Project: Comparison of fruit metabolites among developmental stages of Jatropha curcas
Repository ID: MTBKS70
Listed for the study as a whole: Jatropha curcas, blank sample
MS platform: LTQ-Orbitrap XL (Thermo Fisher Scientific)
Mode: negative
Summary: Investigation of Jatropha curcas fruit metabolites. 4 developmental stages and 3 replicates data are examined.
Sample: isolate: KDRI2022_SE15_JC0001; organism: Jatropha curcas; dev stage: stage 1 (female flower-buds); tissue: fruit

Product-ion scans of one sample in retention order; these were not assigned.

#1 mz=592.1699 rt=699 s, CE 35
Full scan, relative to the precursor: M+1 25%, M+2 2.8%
[207.166, 66], [304.008, 39],
[347.793, 100]

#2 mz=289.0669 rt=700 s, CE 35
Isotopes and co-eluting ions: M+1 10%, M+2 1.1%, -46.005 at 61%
[243.041, 100]

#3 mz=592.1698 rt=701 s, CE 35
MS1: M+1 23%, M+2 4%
[207.075, 61], [304.101, 39],
[347.835, 100]

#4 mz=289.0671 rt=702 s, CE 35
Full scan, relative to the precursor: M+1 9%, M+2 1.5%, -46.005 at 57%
[243.043, 100]

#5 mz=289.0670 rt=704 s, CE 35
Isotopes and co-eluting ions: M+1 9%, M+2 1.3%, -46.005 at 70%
[243.029, 100]

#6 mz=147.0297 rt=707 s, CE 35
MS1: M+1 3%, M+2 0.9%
[85.097, 85], [87.028, 73],
[101.068, 26], [103.057, 12],
[128.987, 100]

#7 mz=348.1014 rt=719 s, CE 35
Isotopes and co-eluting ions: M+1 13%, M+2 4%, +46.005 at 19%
[207.028, 100], [304.034, 84]

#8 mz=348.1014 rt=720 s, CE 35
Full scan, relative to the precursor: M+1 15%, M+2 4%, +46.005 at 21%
[207.076, 100], [304.171, 87]

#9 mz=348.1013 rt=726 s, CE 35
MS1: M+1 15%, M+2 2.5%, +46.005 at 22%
[207.121, 100], [304.045, 80]

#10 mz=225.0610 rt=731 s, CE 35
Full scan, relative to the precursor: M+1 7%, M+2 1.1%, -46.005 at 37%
[179.072, 100]

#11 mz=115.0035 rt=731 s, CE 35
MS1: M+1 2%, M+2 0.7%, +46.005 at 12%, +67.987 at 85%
[71.002, 100]

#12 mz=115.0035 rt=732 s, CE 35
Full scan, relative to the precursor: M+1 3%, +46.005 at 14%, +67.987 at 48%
[71.011, 100]

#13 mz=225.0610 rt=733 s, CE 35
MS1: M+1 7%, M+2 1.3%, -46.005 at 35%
[178.992, 100]

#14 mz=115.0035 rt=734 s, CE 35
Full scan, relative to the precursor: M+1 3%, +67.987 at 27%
[70.993, 100]

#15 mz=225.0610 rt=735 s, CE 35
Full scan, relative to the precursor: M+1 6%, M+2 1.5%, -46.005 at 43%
[179.032, 100]

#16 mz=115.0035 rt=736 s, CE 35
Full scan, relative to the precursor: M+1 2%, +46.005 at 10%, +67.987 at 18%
[70.982, 100]

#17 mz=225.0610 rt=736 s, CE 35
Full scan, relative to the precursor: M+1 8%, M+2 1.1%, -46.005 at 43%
[179.087, 100]

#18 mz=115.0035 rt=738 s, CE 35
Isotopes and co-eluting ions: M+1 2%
[70.993, 100]

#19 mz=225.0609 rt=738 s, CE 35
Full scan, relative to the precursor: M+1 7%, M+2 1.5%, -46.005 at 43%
[178.975, 100]

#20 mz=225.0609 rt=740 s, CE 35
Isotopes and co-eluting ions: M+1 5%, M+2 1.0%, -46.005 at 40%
[178.986, 100]

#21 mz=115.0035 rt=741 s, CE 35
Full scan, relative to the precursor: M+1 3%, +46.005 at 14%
[70.987, 100]

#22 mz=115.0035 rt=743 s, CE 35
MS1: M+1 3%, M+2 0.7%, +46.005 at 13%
[71.022, 100]

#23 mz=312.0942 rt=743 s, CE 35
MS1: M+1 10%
[134.085, 51], [265.884, 100]

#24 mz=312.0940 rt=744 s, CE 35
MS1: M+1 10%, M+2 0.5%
[134.084, 50], [265.915, 100]

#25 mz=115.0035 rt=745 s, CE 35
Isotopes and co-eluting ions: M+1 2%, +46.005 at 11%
[70.995, 100]

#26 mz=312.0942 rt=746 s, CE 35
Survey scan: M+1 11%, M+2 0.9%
[134.069, 52], [265.872, 100]

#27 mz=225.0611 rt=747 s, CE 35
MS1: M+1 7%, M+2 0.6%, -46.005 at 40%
[179.049, 100]

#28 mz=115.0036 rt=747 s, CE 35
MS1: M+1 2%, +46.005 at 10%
[70.994, 100]

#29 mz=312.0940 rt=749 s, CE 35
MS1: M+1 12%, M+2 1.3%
[134.014, 55], [265.348, 20],
[265.991, 100]

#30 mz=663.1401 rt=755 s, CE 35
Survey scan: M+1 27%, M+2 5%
[331.100, 100]
